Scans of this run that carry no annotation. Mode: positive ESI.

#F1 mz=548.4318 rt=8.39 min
115.1094 121, 117.0908 80, 173.1516 233, 175.1310 58,
219.1743 40, 231.1917 74, 233.1744 51, 241.2045 64,
269.7162 66, 270.2231 61, 291.2162 48, 295.2345 58,
309.2378 48, 311.2198 48, 330.7406 43, 337.0947 56,
375.2939 42, 407.2441 43, 429.2885 50, 451.2885 40,
465.3698 50, 505.3332 46, 539.9104 682, 540.4125 366,
540.9119 224, 541.4139 82, 541.9175 40, 542.3896 152,
542.8956 155, 543.4191 61, 546.4466 48, 548.4240 999

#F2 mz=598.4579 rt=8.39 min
99.0813 70, 115.0759 87, 157.1222 188, 158.1298 84,
189.1588 75, 215.1606 101, 233.1783 104, 255.1611 67,
269.7308 67, 273.2057 70, 290.7283 70, 313.2046 107,
351.7495 81, 431.2722 67, 552.8578 67, 589.9417 362,
590.4369 206, 590.7528 84, 590.9387 93, 592.4103 159,
592.9095 162, 595.4884 84, 595.9190 90, 596.4203 133,
596.5076 310, 596.9349 133, 598.4506 999

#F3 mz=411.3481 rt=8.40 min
156.1699 61, 162.9019 70, 177.0913 45, 178.9932 67,
185.1092 67, 189.0166 61, 189.1670 61, 203.0608 61,
219.2125 61, 225.2288 76, 233.1565 76, 251.0478 51,
252.0444 67, 258.2286 70, 348.2532 58, 352.2008 58,
396.4240 73, 398.2192 64, 409.3135 48, 411.3438 999

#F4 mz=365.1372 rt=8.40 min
149.0259 40, 211.0219 46, 243.1024 40, 320.2848 38,
331.2542 38, 363.2925 79, 365.1347 999

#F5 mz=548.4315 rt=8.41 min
115.0739 21, 115.1111 57, 117.0910 31, 173.1532 217,
174.1574 23, 175.1330 38, 193.1418 23, 214.1543 51,
231.1943 88, 233.1756 28, 243.1753 28, 250.2012 22,
251.1892 24, 269.7181 99, 270.2190 44, 272.1948 47,
272.6967 25, 289.2363 50, 298.7410 38, 327.7549 43,
328.2627 36, 328.7612 21, 330.2367 21, 356.7820 23,
359.7686 22, 385.7982 27, 539.9125 661, 540.4139 294,
540.9178 133, 541.4241 34, 542.3908 144, 542.8901 122,
543.3917 49, 548.4253 999

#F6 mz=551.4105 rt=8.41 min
115.1110 288, 117.0907 152, 159.1347 86, 173.1524 382,
174.1569 65, 185.1338 64, 214.1539 154, 231.1972 185,
233.1754 71, 234.1767 77, 241.1986 92, 261.2077 75,
269.7202 99, 270.2185 110, 272.2003 77, 272.7033 68,
298.7388 99, 301.2115 84, 327.7569 86, 356.7784 95,
405.3180 91, 535.4465 64, 539.9121 660, 540.4160 518,
540.9141 230, 541.4173 124, 542.3920 432, 542.8897 261,
543.3939 145, 548.4258 765, 548.9273 943, 549.4277 467,
551.4056 999

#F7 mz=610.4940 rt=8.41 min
132.0795 98, 134.0887 83, 143.1048 79, 149.1304 79,
173.1187 106, 173.1461 79, 177.1085 79, 181.1249 114,
183.2018 76, 190.1254 95, 204.1588 106, 214.1556 91,
217.1364 76, 221.1464 87, 231.2039 98, 235.1127 83,
244.1701 87, 254.1333 91, 254.2475 76, 269.7146 76,
273.1901 83, 275.2246 87, 322.1914 79, 327.1853 87,
339.3275 117, 369.2192 83, 417.2268 76, 446.7977 83,
556.4072 83, 559.4268 79, 588.0887 83, 595.4740 106,
596.5251 129, 603.8992 83, 608.4049 83, 610.4868 999

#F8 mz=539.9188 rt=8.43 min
115.1114 242, 117.0896 159, 157.1192 50, 159.1353 58,
173.1524 738, 174.1573 150, 175.1313 146, 193.1485 57,
212.1782 61, 214.1545 223, 231.1940 360, 233.1748 177,
234.1822 59, 243.1750 102, 251.1830 71, 269.7186 292,
270.2189 150, 272.1956 132, 289.2347 83, 291.2206 80,
298.7392 182, 299.2456 67, 301.2105 67, 327.7617 152,
328.2653 58, 330.2361 78, 356.7787 77, 365.2907 50,
385.8017 56, 388.2733 53, 405.3223 95, 463.3595 102,
482.3715 58, 531.3912 49, 539.9124 999

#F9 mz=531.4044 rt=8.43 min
101.0941 99, 112.0871 99, 115.0738 127, 115.1098 459,
116.0805 89, 117.0896 897, 141.1123 445, 142.1158 137,
159.1348 110, 160.1403 150, 173.1526 999, 174.1546 215,
175.1319 630, 176.1338 103, 203.1626 175, 231.1938 339,
232.1791 154, 233.1723 356, 234.1770 92, 289.2339 99,
291.2151 329, 300.2180 168, 331.2426 127, 347.2929 103,
349.2576 503, 350.2611 99, 407.2970 226, 407.3485 86,
408.3011 140, 425.3138 86, 465.3443 192, 466.3400 103,
492.3372 96, 528.4031 106, 529.3552 130, 529.4166 168

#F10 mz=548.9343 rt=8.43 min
115.1111 164, 117.0905 93, 173.1530 387, 175.1314 45,
214.1535 36, 231.1943 140, 233.1741 66, 243.1746 65,
269.7180 159, 270.2206 52, 272.1957 67, 272.6985 34,
289.2373 46, 298.7394 126, 299.2398 46, 301.2161 39,
311.2175 31, 327.7611 54, 330.2383 44, 347.2780 55,
356.7811 41, 405.3170 49, 539.9128 999, 540.4146 523,
540.9153 176, 541.4181 69, 542.3905 249, 542.8940 178,
543.3919 109, 548.9280 854

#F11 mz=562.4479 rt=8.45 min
115.1088 104, 117.0916 54, 131.0646 49, 173.1524 214,
175.1275 41, 227.1631 44, 233.1749 75, 279.1569 39,
306.2106 39, 309.7100 39, 322.9089 43, 414.2889 41,
424.3120 39, 437.8412 48, 445.3279 37, 531.8245 48,
539.9120 99, 540.4160 78, 541.4232 46, 542.3981 44,
550.8819 90, 553.9269 249, 554.4265 58, 558.8859 163,
559.3840 128, 559.8925 116, 560.1509 53, 560.3610 138,
560.3976 112, 560.4773 37, 560.8610 94, 562.4410 999

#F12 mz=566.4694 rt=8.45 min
87.0429 463, 103.0344 536, 113.1285 511, 115.1105 536,
117.0887 877, 120.0858 560, 140.0776 536, 144.0085 463,
157.0955 511, 160.1416 487, 173.1542 999, 174.1587 487,
175.1298 779, 195.1556 779, 214.1541 707, 231.1965 950,
232.2031 585, 240.0740 585, 244.1793 634, 251.1848 511,
255.1516 511, 285.2420 658, 296.2968 487, 297.1565 487,
302.2193 682, 311.2514 487, 313.2993 926, 321.0432 487,
339.3163 755, 399.2951 511, 481.3506 609, 501.3383 658,
549.4332 950, 550.4368 609, 551.4433 585, 564.8976 634

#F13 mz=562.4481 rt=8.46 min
115.1101 59, 117.0893 35, 173.1516 117, 174.1577 29,
222.1483 24, 231.1963 48, 232.2013 29, 249.0625 24,
309.7041 40, 319.1793 27, 539.9043 34, 542.3840 39,
550.3735 31, 550.8746 49, 551.3751 47, 551.8862 44,
553.9271 257, 554.4326 98, 554.9301 53, 555.9430 32,
558.8879 85, 559.3877 146, 559.8863 188, 560.3594 53,
560.8628 27, 560.8944 36, 562.4409 999

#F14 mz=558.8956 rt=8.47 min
115.1117 160, 158.1239 80, 173.1543 209, 174.1534 82,
231.1932 103, 247.0494 63, 271.1302 66, 280.1819 99,
289.2460 78, 309.2073 96, 309.7039 66, 338.2239 122,
347.2749 96, 512.8729 66, 519.3407 68, 521.4224 66,
539.2770 71, 539.9127 75, 550.3766 456, 550.8807 277,
551.3758 85, 551.8797 141, 553.9290 200, 554.4329 188,
554.8955 92, 555.4363 66, 555.8928 132, 556.3884 89,
558.8914 999

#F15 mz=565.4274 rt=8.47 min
115.1102 66, 117.0901 90, 173.1515 316, 175.1348 62,
231.1933 84, 241.2029 50, 244.1638 48, 269.7159 72,
272.1920 50, 291.2186 46, 347.2865 50, 370.7937 56,
371.2800 52, 429.2754 46, 539.9074 113, 540.4174 88,
542.3961 84, 543.4230 54, 553.9299 219, 554.4269 275,
554.9290 90, 555.4360 64, 561.8672 191, 562.3646 171,
562.4412 800, 562.8708 233, 562.9460 953, 563.4446 565,
565.4215 999

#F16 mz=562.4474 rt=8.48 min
115.1124 80, 117.0917 26, 173.1520 142, 231.1931 38,
232.1967 19, 251.1618 32, 251.1868 20, 272.1988 19,
278.2315 18, 289.2357 50, 309.2047 21, 309.7028 20,
347.2760 27, 405.3193 39, 539.2679 25, 539.9112 71,
540.4067 28, 540.9177 40, 550.8786 46, 551.3816 56,
551.8786 59, 552.3960 21, 553.9279 218, 554.4289 166,
554.9300 27, 558.8895 97, 559.3908 136, 559.8903 107,
560.3682 78, 560.8587 55, 562.4422 999

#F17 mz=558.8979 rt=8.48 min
115.1090 112, 117.0905 68, 173.1527 252, 174.1540 54,
231.1953 71, 232.1960 88, 233.1737 47, 251.0585 57,
251.1617 92, 280.1812 73, 290.2401 60, 305.0832 57,
309.2047 103, 334.7809 47, 339.2227 95, 365.1471 71,
539.9075 95, 550.3763 377, 550.8795 227, 551.3781 128,
551.8832 57, 552.8909 57, 553.9277 199, 554.4254 77,
555.3858 188, 555.8971 52, 557.3644 52, 558.8899 999

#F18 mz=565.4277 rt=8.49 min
97.0671 39, 115.1132 79, 117.0943 41, 173.1521 221,
175.1319 54, 189.1808 41, 231.1957 54, 233.1762 84,
234.1747 43, 289.2422 51, 307.2484 41, 465.3255 38,
485.3810 57, 539.9069 109, 540.4111 63, 542.3855 76,
542.8886 101, 543.3787 39, 553.9207 221, 554.1023 70,
554.4310 156, 554.8820 49, 554.9321 131, 555.4293 55,
561.3732 41, 561.8701 155, 562.3698 114, 562.4412 736,
562.8686 166, 562.9424 999, 563.3707 51, 563.4428 441,
565.4207 650

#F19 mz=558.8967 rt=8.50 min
115.1100 87, 117.0915 33, 159.1329 27, 173.1524 123,
207.0140 27, 222.1392 53, 231.1930 68, 233.1736 54,
249.0418 25, 251.1612 33, 280.1821 50, 309.2054 26,
539.9127 47, 540.4205 30, 550.3761 263, 550.8776 166,
551.3763 125, 551.8792 59, 553.9294 127, 554.4302 78,
555.3857 51, 555.8856 42, 558.8910 999

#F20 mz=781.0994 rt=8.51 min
115.1112 92, 116.1147 76, 117.0896 151, 151.0912 37,
160.1402 38, 173.1523 195, 174.1586 60, 175.1345 56,
189.1533 35, 217.1861 45, 233.1703 78, 309.1154 34,
337.1033 45, 349.2556 47, 405.3165 51, 430.2982 34,
553.3712 57, 553.8878 41, 689.7838 38, 772.0818 45,
772.6898 37, 777.5780 37, 778.5146 45, 778.9131 63,
779.2761 38, 779.5392 32, 781.0981 999

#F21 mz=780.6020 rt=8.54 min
115.1113 78, 116.1147 27, 117.0897 42, 173.1547 89,
174.1520 25, 175.1339 31, 231.1915 50, 233.1734 42,
270.2207 20, 291.2222 28, 347.2682 28, 362.2711 21,
387.2307 22, 429.2774 28, 445.3181 22, 525.3427 27,
553.8762 20, 659.4664 34, 772.0728 39, 773.5867 28,
778.5269 22, 778.9124 63, 780.5919 999

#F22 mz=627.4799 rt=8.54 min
115.0749 105, 117.0884 97, 145.1176 69, 157.1201 325,
173.1514 143, 175.1288 92, 197.1241 64, 203.1640 89,
231.1946 79, 233.1726 184, 262.1905 66, 269.7242 77,
276.8992 69, 281.2467 87, 290.7176 66, 291.2178 84,
298.7556 66, 313.2010 110, 331.2408 87, 353.2312 95,
406.8089 69, 553.3815 87, 553.8871 138, 588.4450 72,
618.9574 286, 619.4579 307, 619.9620 133, 621.4318 112,
623.4881 84, 624.5051 105, 624.7912 118, 624.9393 164,
625.1362 194, 625.4399 146, 625.5548 66, 627.4728 999

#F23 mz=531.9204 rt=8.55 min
115.0740 63, 115.1114 155, 116.1126 49, 117.0908 346,
118.0942 35, 145.1236 69, 146.1108 38, 166.1277 43,
173.1526 999, 174.1543 128, 175.1326 430, 176.1354 62,
203.1609 57, 214.1583 41, 231.1569 37, 231.1965 217,
233.1725 457, 234.1768 81, 252.1750 38, 291.2153 331,
291.7185 38, 292.2198 75, 349.2573 178, 353.2462 44,
367.2658 44, 407.2968 106, 408.3054 60, 425.3106 80,
464.2792 38, 465.3416 87, 483.3482 37, 524.3981 47,
528.8666 63, 529.3989 68, 529.8766 59, 530.3719 38

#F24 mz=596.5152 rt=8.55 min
106.0468 29, 125.0912 29, 133.0869 124, 161.1168 48,
173.1143 31, 177.1083 40, 179.1262 27, 181.0953 31,
221.1353 76, 222.1432 30, 233.1716 38, 265.1605 50,
269.2444 26, 289.1907 26, 289.2313 31, 327.2014 148,
328.2018 37, 341.3414 122, 342.3446 41, 385.3621 67,
386.3693 30, 442.2242 26, 480.7922 29, 491.4339 35,
535.4466 51, 539.3748 29, 547.4594 31, 555.1880 27,
579.4803 480, 580.4852 204, 581.4894 73, 591.4486 28,
594.4033 30, 594.4440 35, 594.5009 30, 596.5074 999

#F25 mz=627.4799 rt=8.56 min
117.0903 87, 157.1199 116, 158.1238 59, 175.1314 78,
207.1723 47, 215.1605 46, 233.1718 96, 313.1990 46,
348.7660 43, 349.2539 47, 371.2356 67, 388.2838 43,
499.2651 43, 553.9105 49, 618.9597 206, 619.4564 246,
619.8792 46, 619.9672 70, 621.4402 87, 622.4409 73,
624.1485 47, 624.5000 73, 624.7898 124, 624.9353 119,
625.4485 113, 625.5279 63, 625.8055 49, 627.4719 999

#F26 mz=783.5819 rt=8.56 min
115.1090 104, 117.0886 77, 173.1521 199, 174.1612 25,
175.1317 41, 231.1921 55, 233.1754 55, 269.7151 55,
289.2235 25, 291.2120 31, 298.7365 34, 311.2186 37,
311.2875 30, 347.2752 29, 369.2580 39, 371.2369 25,
445.3078 41, 463.3530 32, 503.3512 26, 737.5145 26,
752.2131 25, 772.0731 29, 772.5860 31, 773.0820 33,
780.2310 58, 780.5179 38, 780.5932 799, 780.8924 46,
781.0938 999, 781.4139 27, 781.5974 638, 783.5721 613

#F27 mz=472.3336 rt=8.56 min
107.0771 81, 117.0919 69, 131.0692 72, 133.0855 56,
141.1597 110, 147.1156 66, 151.0962 138, 159.1078 60,
164.9842 63, 203.1769 60, 215.0612 66, 236.2082 81,
243.1705 75, 250.9232 60, 269.2868 63, 271.1889 63,
321.9556 63, 340.2191 72, 345.2838 60, 375.3444 999,
376.3470 182, 377.3554 110, 392.3632 66, 396.3525 60,
403.2346 100, 469.3867 128

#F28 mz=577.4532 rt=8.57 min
115.1113 120, 117.0875 48, 133.0835 44, 173.1530 140,
175.1329 62, 231.1936 132, 232.2028 37, 233.1748 41,
243.1745 46, 269.7178 129, 270.2177 54, 272.1942 44,
291.2197 54, 298.7388 81, 299.2457 52, 301.2185 46,
301.7044 44, 327.1958 46, 330.2369 51, 347.2810 36,
356.7767 41, 357.2784 49, 384.2943 40, 405.3156 45,
415.3321 52, 510.8898 59, 568.9340 274, 569.4346 230,
569.9346 131, 570.4393 38, 571.4117 54, 571.9098 75,
572.4041 45, 574.4323 36, 577.4476 999

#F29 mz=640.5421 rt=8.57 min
115.1115 139, 117.0903 205, 133.0841 120, 145.1239 83,
157.1211 105, 173.1544 542, 175.1323 124, 185.1338 147,
214.1528 126, 231.1941 278, 233.1736 282, 234.1763 120,
243.1769 102, 269.7173 184, 272.1980 188, 289.2323 79,
291.2129 124, 298.7390 145, 299.2399 77, 301.2180 98,
327.7583 102, 330.7380 77, 357.2894 75, 359.2541 90,
366.2850 87, 371.2355 96, 372.2221 107, 445.3304 85,
499.2785 75, 619.4389 79, 623.5107 425, 624.5078 248,
625.5129 87, 637.1471 87, 637.4156 85, 640.5347 999

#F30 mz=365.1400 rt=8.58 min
111.1180 999, 167.1080 833, 261.2565 957

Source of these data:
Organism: Homo sapiens
MS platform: maXis
Preparation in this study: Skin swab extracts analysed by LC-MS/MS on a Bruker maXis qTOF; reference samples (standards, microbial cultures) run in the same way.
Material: skin swab
Study: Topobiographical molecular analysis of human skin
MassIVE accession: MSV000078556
